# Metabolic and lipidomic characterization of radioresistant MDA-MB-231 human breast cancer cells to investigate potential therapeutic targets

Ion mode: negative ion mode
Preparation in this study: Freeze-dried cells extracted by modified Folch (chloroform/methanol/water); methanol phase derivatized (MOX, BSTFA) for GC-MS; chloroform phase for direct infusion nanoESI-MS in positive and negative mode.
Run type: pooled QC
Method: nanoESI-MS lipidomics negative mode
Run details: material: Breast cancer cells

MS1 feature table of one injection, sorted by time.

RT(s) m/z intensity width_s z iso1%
111 765.5 2.9e3 1 - -
111 838.6 2.8e3 3 - -
111 747.6 7.2e3 4 - -
111 761.2 6.9e3 13 - -
111 783.9 4.1e3 5 - -
111 577.1 3.6e3 4 - -
111 1085.7 3.3e3 2 - -
111 1068.9 3.1e3 4 - -
111 635.0 3.0e3 11 - -
111 1069.6 2.9e3 4 - -
111 1113.0 2.9e3 2 - -
111 776.8 3.1e3 2 - -
111 1093.7 3.0e3 3 1 67
111 592.2 5.9e3 9 - -
111 774.5 3.9e3 9 - -
111 618.0 3.8e3 4 - -
111 861.5 3.6e3 4 - -
111 511.8 3.1e3 2 - -
111 1060.8 3.0e3 10 - -
111 619.3 2.8e3 3 - -
112 594.7 7.0e3 1 - -
112 578.2 5.7e3 1 - -
112 718.6 5.1e3 3 - -
112 580.9 4.2e3 2 - -
112 776.6 3.5e3 9 - -
112 783.0 3.0e3 5 - -
112 886.7 6.6e3 2 - -
112 1068.5 4.5e3 14 - -
112 792.5 3.7e3 6 - -
112 626.1 3.5e3 7 - -
112 816.4 3.3e3 4 - -
112 599.9 4.1e3 4 - -
112 1038.8 3.2e3 3 - -
112 1012.7 2.8e3 4 - -
112 560.5 5.4e3 2 - -
112 1088.4 3.1e3 10 - -
112 810.9 2.8e3 6 - -
112 818.4 6.2e3 7 - -
112 576.1 5.0e3 7 - -
112 538.5 4.9e3 4 - -
112 1063.7 4.2e3 6 - -
112 640.1 3.6e3 7 - -
112 1037.1 2.9e3 8 - -
112 534.6 7.2e3 2 - -
112 615.7 5.8e3 2 - -
112 632.3 4.0e3 14 - -
112 551.8 3.8e3 2 - -
112 1065.9 3.7e3 6 - -
112 859.6 3.5e3 1 - -
112 812.6 3.3e3 7 - -
112 1060.2 2.8e3 2 - -
112 592.4 5.1e3 2 - -
112 1060.5 3.0e3 6 - -
112 814.3 2.9e3 7 - -
112 552.2 4.7e3 9 - -
112 568.6 4.6e3 1 - -
112 810.4 4.0e3 9 1 63
112 1042.6 3.5e3 10 - -
112 577.0 3.5e3 3 - -
112 773.5 3.2e3 3 - -
112 791.3 3.0e3 2 - -
113 510.7 4.5e3 2 - -
113 806.1 3.7e3 2 - -
113 561.5 7.1e3 6 - -
113 607.0 6.4e3 11 - -
113 774.5 3.8e3 5 - -
113 759.8 7.1e3 1 - -
113 789.5 6.9e3 7 - -
113 614.5 3.6e3 10 - -
113 556.3 3.5e3 4 - -
113 1014.6 3.5e3 4 - -
113 569.2 3.3e3 6 - -
113 719.5 4.5e3 5 - -
113 809.1 4.5e3 8 - -
113 609.7 4.1e3 1 - -
113 783.4 3.2e3 5 - -
113 775.4 3.1e3 3 - -
113 746.5 3.4e3 6 - -
113 832.9 3.3e3 7 1 83
113 721.6 3.3e3 8 - -
113 628.3 3.0e3 5 - -
113 887.6 7.2e3 6 1 56
113 819.5 4.2e3 5 - -
113 583.8 7.2e3 5 - -
113 612.0 5.8e3 4 - -
113 748.6 5.3e3 4 1 65
113 1067.4 3.7e3 15 - -
113 1036.0 3.0e3 9 - -
113 598.8 2.9e3 7 - -
113 523.2 2.8e3 5 - -
113 616.0 7.1e3 8 - -
113 718.6 6.0e3 3 - -
113 811.4 2.8e3 12 - -
114 587.9 6.0e3 4 - -
114 766.5 3.8e3 12 - -
114 626.2 3.4e3 5 - -
114 633.5 3.2e3 2 - -
114 631.4 3.1e3 5 - -
114 1070.0 3.0e3 1 1 72
114 818.7 4.3e3 1 - -
114 764.4 3.3e3 3 - -
114 837.6 3.0e3 6 - -
114 746.5 2.8e3 1 - -
114 863.6 6.3e3 5 1 59
114 582.0 5.8e3 2 - -
114 783.7 4.1e3 5 - -
114 591.3 3.8e3 4 - -
114 820.5 3.8e3 8 - -
114 722.5 3.6e3 7 - -
114 863.3 3.5e3 1 - -
114 1014.4 3.3e3 3 - -
114 808.3 6.9e3 10 - -
114 538.1 6.7e3 6 - -
114 587.9 6.4e3 14 - -
114 568.6 4.8e3 1 - -
114 589.9 4.3e3 3 - -
114 579.1 3.7e3 8 - -
114 1066.3 3.2e3 2 - -
114 716.5 3.0e3 5 - -
114 608.2 7.2e3 4 - -
114 595.2 6.7e3 6 - -
114 509.0 6.3e3 7 - -
114 1012.4 2.8e3 4 - -
114 616.2 6.4e3 2 - -
114 550.2 5.1e3 8 - -
114 1037.7 4.0e3 6 - -
114 721.6 3.1e3 8 - -
114 612.1 6.4e3 3 - -
114 759.6 5.7e3 1 - -
114 609.6 5.4e3 3 - -
114 615.3 4.7e3 5 - -
114 576.1 5.1e3 7 - -
114 614.2 4.2e3 4 - -
114 596.9 3.5e3 2 - -
114 838.4 3.1e3 4 1 62
115 511.5 3.3e3 1 - -
115 1041.5 3.1e3 1 - -
115 511.1 5.2e3 3 - -
115 1066.6 4.9e3 6 - -
115 1062.6 4.0e3 7 - -
115 761.4 7.0e3 7 - -
115 789.6 5.7e3 3 - -
115 595.6 5.5e3 7 - -
115 611.6 4.7e3 2 - -
115 775.6 4.2e3 9 - -
115 640.7 3.0e3 21 - -
115 1069.6 2.9e3 3 - -
115 845.5 2.8e3 10 - -
115 748.7 6.1e3 1 1 53
115 592.1 5.6e3 5 - -
115 540.2 4.5e3 7 - -
115 598.2 4.4e3 5 - -
115 540.0 3.7e3 5 - -
115 844.6 3.2e3 2 - -
115 816.3 3.1e3 3 - -
115 764.5 2.9e3 4 1 72
115 549.2 3.3e3 2 - -
115 1042.7 3.0e3 2 1 90
115 553.3 2.8e3 5 - -
115 606.3 3.4e3 1 - -
115 1068.5 3.4e3 5 - -
115 861.6 4.4e3 5 1 62
115 557.3 4.1e3 1 - -
115 597.5 3.9e3 9 - -
116 509.3 4.6e3 1 - -
116 630.9 3.9e3 5 - -
116 617.0 3.9e3 3 - -
116 1062.2 2.8e3 8 - -
116 790.5 6.2e3 2 - -
116 818.5 5.9e3 6 - -
116 766.6 4.0e3 6 - -
116 611.1 6.8e3 3 - -
116 718.6 6.4e3 5 - -
116 632.6 4.2e3 17 - -
116 577.0 3.8e3 2 - -
116 889.6 3.6e3 9 - -
116 789.6 6.2e3 2 - -
116 863.6 6.0e3 2 - -
116 835.6 5.8e3 6 - -
116 1038.6 4.3e3 2 - -
116 616.9 3.8e3 6 - -
116 764.4 3.1e3 3 - -
116 762.7 3.1e3 5 - -
116 634.3 2.9e3 4 - -
116 785.2 7.3e3 3 - -
116 783.8 4.3e3 1 - -
116 634.2 3.8e3 5 - -
116 551.2 3.7e3 6 - -
116 596.9 3.6e3 4 - -
116 608.6 6.8e3 3 - -
116 790.3 6.3e3 2 - -
116 888.5 5.4e3 3 - -
116 718.8 4.6e3 1 - -
116 549.3 2.8e3 3 - -
117 559.2 6.5e3 2 - -
117 809.4 4.2e3 3 - -
117 581.8 4.3e3 2 - -
117 1041.0 2.8e3 1 - -
117 590.6 3.1e3 1 - -
117 866.5 2.9e3 3 - -
117 789.0 6.5e3 3 - -
117 539.2 6.1e3 1 - -
117 861.8 3.9e3 3 - -
117 613.0 6.2e3 5 - -
117 588.9 4.9e3 14 - -
117 510.9 4.7e3 1 1 37
117 581.0 3.7e3 5 - -
117 774.5 3.1e3 5 - -
117 1033.7 2.9e3 2 - -
117 633.4 2.9e3 3 - -
117 590.3 4.1e3 1 - -
117 773.6 3.0e3 2 - -
117 758.6 4.6e3 2 - -
117 539.6 3.6e3 2 - -
117 648.3 3.0e3 1 - -
117 509.7 2.8e3 2 - -
118 610.7 6.3e3 1 - -
118 633.0 3.7e3 5 - -
118 1012.8 3.3e3 2 - -
118 777.6 3.0e3 8 - -
118 804.3 3.8e3 2 - -
118 716.6 3.1e3 4 - -
118 566.8 5.6e3 4 - -
118 791.3 4.0e3 1 - -
118 1065.6 3.5e3 2 - -
118 863.6 5.9e3 2 - -
118 1040.5 4.8e3 4 - -
118 616.3 5.4e3 2 - -
118 806.1 3.3e3 1 - -
118 539.1 6.4e3 1 - -
118 718.6 5.6e3 3 - -
119 807.0 4.2e3 2 - -
119 640.2 3.3e3 6 - -
119 583.4 5.8e3 1 - -
119 538.6 5.4e3 5 - -
119 557.2 5.2e3 3 - -
119 567.3 4.9e3 4 - -
119 1065.4 3.4e3 4 - -
119 1044.7 3.0e3 5 - -
119 888.9 2.8e3 1 - -
